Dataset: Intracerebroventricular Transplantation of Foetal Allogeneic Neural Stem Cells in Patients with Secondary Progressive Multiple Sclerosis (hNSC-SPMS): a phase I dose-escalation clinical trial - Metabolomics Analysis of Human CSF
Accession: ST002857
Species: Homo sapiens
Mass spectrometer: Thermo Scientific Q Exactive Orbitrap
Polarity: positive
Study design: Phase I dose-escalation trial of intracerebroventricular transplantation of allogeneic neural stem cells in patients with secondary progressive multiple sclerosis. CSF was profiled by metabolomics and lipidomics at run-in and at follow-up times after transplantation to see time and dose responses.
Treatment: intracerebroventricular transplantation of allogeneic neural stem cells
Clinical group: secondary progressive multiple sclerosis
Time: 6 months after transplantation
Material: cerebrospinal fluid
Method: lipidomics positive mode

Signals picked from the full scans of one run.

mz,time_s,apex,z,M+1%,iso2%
367.0703,185,6.5e4,-,-,-
185.0858,185,4.8e4,-,-,-
179.0766,185,4.4e4,-,-,-
279.1118,185,3.9e4,-,-,-
322.9902,185,3.5e4,-,-,-
285.0665,185,3.3e4,-,-,-
226.1094,185,3.2e4,-,-,-
223.1212,185,3.1e4,-,-,-
183.0101,185,2.9e4,-,-,-
227.0563,185,2.4e4,-,-,-
180.9785,185,2.3e4,-,-,-
380.0728,185,2.1e4,-,-,-
240.9864,185,2.1e4,-,-,-
177.0436,186,1.3e5,-,-,-
263.1342,186,1.1e5,-,-,-
200.9966,186,8.7e4,-,-,-
241.0360,186,7.1e4,-,-,-
176.9832,186,5.0e4,-,-,-
241.1227,186,4.2e4,-,-,-
319.0918,186,3.2e4,-,-,-
377.0797,186,2.8e4,-,-,-
222.0051,186,2.7e4,-,-,-
228.2324,186,2.1e4,-,-,-
373.0799,186,2.0e4,-,-,-
201.0973,188,5.8e4,-,-,-
362.1042,188,3.8e4,-,-,-
217.1113,188,3.3e4,-,-,-
361.0775,188,2.4e4,-,-,-
246.1438,188,2.3e4,-,-,-
161.0408,188,2.0e4,-,-,-
148.1333,188,1.8e4,-,-,-
788.6156,189,5.7e4,-,-,-
184.0569,189,4.2e4,-,-,-
199.0756,189,4.1e4,-,-,-
317.0224,189,2.2e4,-,-,-
319.0177,189,2.0e4,-,-,-
764.5742,190,5.0e4,-,-,-
610.1844,190,2.4e4,-,-,-
721.5068,192,3.0e5,1,49,12
750.5584,192,1.1e5,1,52,-
680.4805,192,7.7e4,1,54,-
247.1140,192,7.1e4,-,-,-
197.0221,192,2.7e4,-,-,-
265.1751,192,2.6e4,-,-,-
205.0672,192,2.5e4,-,-,-
353.2667,192,2.3e4,-,-,-
364.0766,192,2.2e4,-,-,-
199.0013,193,2.1e5,-,-,-
279.1481,193,1.9e5,1,15,-
218.1066,193,1.0e5,-,-,-
512.5041,193,7.1e4,-,-,-
200.0959,193,4.5e4,-,-,-
260.0808,193,4.3e4,-,-,-
348.0989,193,2.8e4,-,-,-
279.1231,193,2.7e4,-,-,-
203.0341,193,2.7e4,-,-,-
346.1012,193,2.6e4,-,-,-
217.0750,193,2.2e4,-,-,-
303.0526,193,2.1e4,-,-,-
219.0302,194,1.8e5,-,-,-
550.6289,194,1.3e5,1,42,-
159.0328,194,7.6e4,-,-,-
301.0448,194,6.6e4,-,-,-
204.0902,194,6.3e4,-,-,-
175.0643,194,5.6e4,-,-,-
177.0800,194,5.3e4,-,-,-
244.0607,194,3.5e4,-,-,-
160.0456,194,3.2e4,-,-,-
188.1283,194,2.1e4,-,-,-
263.1453,195,1.4e5,-,-,-
260.1536,195,6.8e4,-,-,-
235.1219,195,5.9e4,-,-,-
216.0909,195,4.2e4,-,-,-
244.1146,195,3.8e4,-,-,-
277.1689,195,3.6e4,-,-,-
258.1381,195,3.6e4,-,-,-
228.0829,195,3.6e4,-,-,-
607.5661,195,3.2e4,-,-,-
161.0145,195,2.6e4,-,-,-
195.0542,195,2.4e4,-,-,-
381.2976,195,2.2e4,-,-,-
198.0803,195,2.1e4,-,-,-
203.0880,197,1.7e5,-,-,-
551.5038,197,5.6e4,-,-,-
202.1290,197,3.9e4,-,-,-
187.0565,197,2.5e4,-,-,-
379.0747,197,2.4e4,-,-,-
519.3435,197,2.2e4,-,-,-
182.0223,197,2.1e4,-,-,-
540.5354,198,1.1e5,1,36,-
601.4868,199,4.0e4,-,-,-
200.0345,199,2.7e4,-,-,-
157.9747,199,2.3e4,-,-,-
614.5720,201,1.0e5,-,-,-
237.1376,201,6.0e4,-,-,-
186.1126,201,1.9e4,-,-,-
579.5349,202,1.2e5,1,43,-
345.0996,202,6.9e4,-,-,-
183.0617,202,6.2e4,-,-,-
363.1566,202,4.2e4,-,-,-
239.1261,202,2.8e4,-,-,-
568.5666,203,5.5e4,-,-,-
265.1434,203,3.3e4,-,-,-
496.3402,203,1.9e4,-,-,-
219.0655,205,5.0e4,-,-,-
263.0917,205,4.7e4,-,-,-
656.5822,205,4.5e4,-,-,-
205.0858,205,4.2e4,-,-,-
199.0392,205,4.1e4,-,-,-
279.1845,205,4.0e4,-,-,-
266.1198,205,3.4e4,-,-,-
238.0611,205,2.8e4,-,-,-
221.1346,205,2.4e4,-,-,-
236.0726,205,2.3e4,-,-,-
239.1008,205,2.2e4,-,-,-
237.0645,205,1.9e4,-,-,-
647.4588,206,1.3e5,1,42,-
642.6030,206,8.5e4,-,-,-
607.5658,206,7.1e4,-,-,-
738.5913,206,3.5e4,1,60,-
259.0967,206,2.8e4,-,-,-
764.5739,206,2.3e4,-,-,-
459.2854,206,2.3e4,-,-,-
176.0232,206,2.1e4,-,-,-
202.0676,206,2.0e4,-,-,-
180.0453,206,1.9e4,-,-,-
227.2006,206,1.9e4,-,-,-
448.9785,207,7.6e4,-,-,-
546.9557,207,6.3e4,-,-,-
471.2144,207,4.4e4,-,-,-
684.6129,207,4.2e4,-,-,-
628.9586,207,3.4e4,-,-,-
203.0627,207,3.3e4,-,-,-
515.0078,209,6.0e4,-,-,-
660.6140,210,1.4e5,1,49,16
400.1812,210,7.7e4,-,-,-
457.1533,210,2.1e4,-,-,-
201.0721,210,2.0e4,-,-,-
423.2141,211,9.7e4,1,31,-
727.6813,211,8.0e4,1,58,-
399.3467,211,2.0e4,-,-,-
685.6357,212,3.3e4,-,-,-
366.9756,212,2.9e4,-,-,-
694.9874,212,2.8e4,-,-,-
597.0107,212,2.8e4,-,-,-
283.0306,212,1.7e4,-,-,-
399.1778,214,3.2e5,-,-,-
268.9984,214,1.8e5,-,-,-
381.1672,214,1.6e5,1,26,-
464.9526,214,5.4e4,-,-,-
442.2283,214,5.0e4,-,-,-
612.9846,214,3.5e4,-,-,-
351.0015,214,2.4e4,-,-,-
517.2113,214,1.9e4,-,-,-
239.0757,215,2.4e4,-,-,-
657.6043,215,2.3e4,-,-,-
768.7074,216,6.5e4,-,-,-
674.6297,216,5.3e4,1,49,-
490.2285,216,3.5e4,-,-,-
699.6497,216,2.7e4,-,-,-
441.2249,218,1.9e5,-,-,-
300.9464,218,8.3e4,-,-,-
782.7229,218,6.6e4,1,44,-
218.9434,218,3.7e4,-,-,-
562.9293,218,3.3e4,-,-,-
480.9265,218,2.9e4,-,-,-
136.9402,218,2.8e4,-,-,-
316.9203,218,2.6e4,-,-,-
531.2722,218,2.5e4,-,-,-
156.0422,218,2.3e4,-,-,-
284.9724,219,1.7e5,-,-,-
769.6737,219,1.4e5,1,56,26
796.7384,219,1.1e5,1,55,-
530.9818,219,7.8e4,-,-,-
804.7106,219,5.1e4,1,67,48
218.0102,219,1.6e4,-,-,-
810.7543,220,7.0e4,-,-,-
822.7540,220,4.4e4,-,-,-
848.7693,220,3.7e4,-,-,-
394.3463,220,2.3e4,-,-,-
824.7697,222,1.2e5,1,53,-
489.2250,222,1.0e5,-,-,-
902.8164,222,6.1e4,-,-,-
876.7998,222,5.8e4,-,-,-
850.7850,222,5.2e4,-,-,-
838.7848,222,4.4e4,-,-,-
559.4938,222,3.0e4,-,-,-
768.4110,222,1.6e4,-,-,-
285.2981,223,1.5e5,-,-,-
274.2740,223,7.0e4,-,-,-
968.7695,223,5.9e4,1,66,-
852.8008,223,4.9e4,-,-,-
340.3484,223,4.2e4,-,-,-
261.1484,223,2.7e4,-,-,-
258.2702,223,2.0e4,-,-,-
210.1488,223,1.6e4,-,-,-
360.2077,224,6.0e4,-,-,-
401.2321,224,3.3e4,-,-,-
453.2247,224,2.3e4,-,-,-
441.1896,224,2.1e4,-,-,-
367.3765,224,1.9e4,-,-,-
199.1441,224,1.8e4,-,-,-
556.4418,224,1.5e4,-,-,-
186.1125,224,1.4e4,-,-,-
202.9694,226,5.5e4,-,-,-
313.1435,226,2.8e4,-,-,-
311.3138,226,2.3e4,-,-,-
710.9613,226,2.1e4,-,-,-
342.3368,226,2.1e4,-,-,-
300.1674,226,1.8e4,-,-,-
279.2319,226,1.7e4,-,-,-
169.1700,227,2.8e5,-,-,-
937.8608,227,1.1e5,1,71,38
972.8986,227,7.5e4,1,80,42
433.0047,227,6.3e4,-,-,-
538.3165,227,3.0e4,-,-,-
382.9494,227,2.5e4,-,-,-
762.4569,227,2.1e4,-,-,-
420.3187,227,1.3e4,-,-,-
418.2224,228,1.8e5,-,-,-
467.2622,228,1.4e5,-,-,-
401.1959,228,1.8e4,-,-,-
252.1310,228,1.6e4,-,-,-
188.1281,228,1.4e4,-,-,-
299.1642,229,6.7e4,-,-,-
660.3528,229,6.3e4,-,-,-
1116.9961,229,2.5e4,1,94,-
241.1732,229,2.1e4,-,-,-
344.3524,229,1.7e4,-,-,-
372.3192,229,1.4e4,-,-,-
136.0838,229,1.4e4,-,-,-
202.1801,231,4.9e4,-,-,-
316.3211,231,4.5e4,-,-,-
142.1227,231,2.5e4,-,-,-
174.1489,231,2.5e4,-,-,-
144.1384,231,2.0e4,-,-,-
1131.0115,231,1.3e4,-,-,-
431.2429,232,1.3e5,-,-,-
462.2936,233,4.1e4,-,-,-
322.3186,233,1.7e4,-,-,-
357.1399,233,1.4e4,-,-,-
604.3273,235,1.3e4,-,-,-
439.1880,235,1.2e4,-,-,-
720.4098,236,4.1e4,-,-,-
174.1125,236,1.6e4,-,-,-
297.2901,237,1.5e4,-,-,-
172.0968,237,1.4e4,-,-,-
716.3790,237,1.1e4,-,-,-
394.1796,239,5.0e4,1,21,37
468.2650,239,3.0e4,-,-,-
312.3260,239,2.9e4,-,-,-
397.1418,239,2.3e4,-,-,-
340.3577,239,1.8e4,-,-,-
391.0914,239,1.4e4,-,-,-
210.1205,240,2.2e5,-,-,-
257.2667,240,2.0e5,-,-,-
341.1748,240,8.0e4,-,-,-
794.4464,240,1.9e4,-,-,-
1285.1842,240,1.7e4,-,-,-
540.4473,240,1.6e4,-,-,-
449.1486,240,1.4e4,-,-,-
136.7349,240,1.1e4,-,-,-
523.1884,241,1.7e4,-,-,-
240.2323,241,1.5e4,-,-,-
440.3582,241,1.4e4,-,-,-
321.2062,241,1.2e4,-,-,-
195.0875,242,1.4e4,-,-,-
643.2107,242,1.4e4,-,-,-
128.1072,244,1.4e4,-,-,-
508.2904,245,1.7e4,-,-,-
329.1746,245,1.6e4,-,-,-
574.3164,248,6.3e4,-,-,-
419.2068,248,2.0e4,-,-,-
450.2488,249,3.0e4,-,-,-
590.4262,249,1.5e4,-,-,-
461.2897,250,1.3e5,-,-,-
412.1884,250,5.2e4,-,-,-
643.3459,250,3.7e4,-,-,-
201.0720,250,2.8e4,-,-,-
547.2248,250,2.6e4,-,-,-
679.3667,250,2.1e4,-,-,-
634.4521,252,1.5e4,-,-,-
764.1785,252,1.4e4,-,-,-
448.2694,253,9.7e4,-,-,-
202.0675,253,2.0e4,-,-,-
399.1653,253,1.9e4,-,-,-
479.2849,253,1.8e4,-,-,-
528.3225,253,1.7e4,-,-,-
179.0765,253,1.7e4,-,-,-
205.0038,254,4.0e4,-,-,-
227.0832,254,2.3e4,-,-,-
184.0568,254,2.0e4,-,-,-
414.1852,254,1.7e4,-,-,-
344.1039,254,1.6e4,-,-,-
161.0960,255,3.1e4,-,-,-
531.2723,255,2.0e4,-,-,-
359.1856,255,1.7e4,-,-,-
131.1625,255,1.6e4,-,-,-
424.3634,257,1.8e4,-,-,-
192.1098,258,6.7e4,-,-,-
220.1030,258,5.9e4,-,-,-
173.0962,258,4.4e4,-,-,-
432.2467,258,3.0e4,-,-,-
525.1888,258,2.7e4,-,-,-
279.2319,258,1.7e4,-,-,-
251.1641,259,3.0e5,1,18,-
135.0805,259,1.3e5,-,-,-
243.1190,259,6.0e4,-,-,-
226.1801,259,4.8e4,-,-,-
504.2079,259,4.6e4,-,-,-
477.1889,259,4.3e4,-,-,-
463.1628,259,3.7e4,-,-,-
570.4576,259,2.7e4,-,-,-
245.1858,259,1.8e4,-,-,-
319.0172,259,1.8e4,-,-,-
262.1500,261,2.8e5,-,-,-
419.2620,261,1.9e5,-,-,-
198.2046,261,1.2e5,-,-,-
141.1387,261,1.1e5,-,-,-
225.1961,261,5.8e4,-,-,-
264.1475,261,5.7e4,-,-,-
437.1386,261,4.3e4,-,-,-
184.1697,261,4.0e4,-,-,-
575.3197,261,2.9e4,-,-,-
383.2217,261,2.7e4,-,-,-
468.3897,261,2.6e4,-,-,-
238.1054,261,2.5e4,-,-,-
457.1989,261,2.0e4,-,-,-
351.0015,261,1.9e4,-,-,-
346.1010,261,1.9e4,-,-,-
227.2005,261,1.7e4,-,-,-
436.2336,262,1.6e5,-,-,-
467.2432,262,3.1e4,-,-,-
257.1683,262,3.0e4,-,-,-
382.9493,262,2.7e4,-,-,-
387.1803,262,2.3e4,-,-,-
520.1852,262,2.2e4,-,-,-
288.0659,262,2.1e4,-,-,-
379.1304,262,2.1e4,-,-,-
479.1855,262,1.9e4,-,-,-
493.4081,262,1.9e4,-,-,-
706.2100,262,1.5e4,-,-,-
441.1756,263,5.2e4,1,42,-
438.2757,263,4.8e4,-,-,-
501.2331,263,4.3e4,-,-,-
496.4207,263,2.0e4,-,-,-
222.1236,263,1.8e4,-,-,-
231.0684,263,1.7e4,-,-,-
367.3765,263,1.7e4,-,-,-
170.1540,265,4.1e4,-,-,-
502.2355,265,3.8e4,-,-,-
473.2896,265,2.5e4,-,-,-
469.0926,265,1.7e4,-,-,-
519.3431,265,1.7e4,-,-,-
206.0623,265,1.5e4,-,-,-
263.1520,266,4.3e4,-,-,-
493.2585,266,3.0e4,-,-,-
220.1394,266,2.4e4,-,-,-
284.1857,266,2.3e4,-,-,-
348.0989,266,2.1e4,-,-,-
200.0044,266,1.8e4,-,-,-
671.2430,266,1.6e4,-,-,-
449.2731,267,3.1e4,-,-,-
248.0347,267,2.6e4,-,-,-
218.0102,267,2.4e4,-,-,-
546.4001,267,2.1e4,-,-,-
288.2532,267,1.8e4,-,-,-
221.1345,267,1.8e4,-,-,-
401.1959,267,1.8e4,-,-,-
526.3165,268,2.2e5,1,42,-
271.0506,270,5.7e4,-,-,-
170.1733,270,3.3e4,-,-,-
526.2823,270,2.9e4,-,-,-
221.0983,270,2.1e4,-,-,-
283.0473,270,1.9e4,-,-,-
202.0674,270,1.5e4,-,-,-
290.0816,271,1.0e5,-,-,-
437.2371,271,4.4e4,-,-,-
193.0065,271,4.1e4,-,-,-
661.3576,271,2.7e4,-,-,-
248.0507,271,2.4e4,-,-,-
237.0409,271,1.9e4,-,-,-
265.1244,271,1.9e4,-,-,-
461.1827,271,1.9e4,-,-,-
226.1438,271,1.6e4,-,-,-
300.1673,271,1.5e4,-,-,-
155.1543,272,3.1e5,-,-,-
479.3199,272,1.9e5,-,-,-
130.1592,272,1.4e5,-,-,-
413.2321,272,3.9e4,-,-,-
512.4158,272,2.2e4,-,-,-
454.2360,275,1.7e4,-,-,-
251.1279,276,9.3e4,-,-,-
342.3368,276,2.3e4,-,-,-
478.2806,278,6.8e4,-,-,-
517.2110,278,2.3e4,-,-,-
417.1306,278,2.2e4,-,-,-
362.1042,278,1.7e4,-,-,-
198.1489,278,1.7e4,-,-,-
351.0014,279,1.9e4,-,-,-
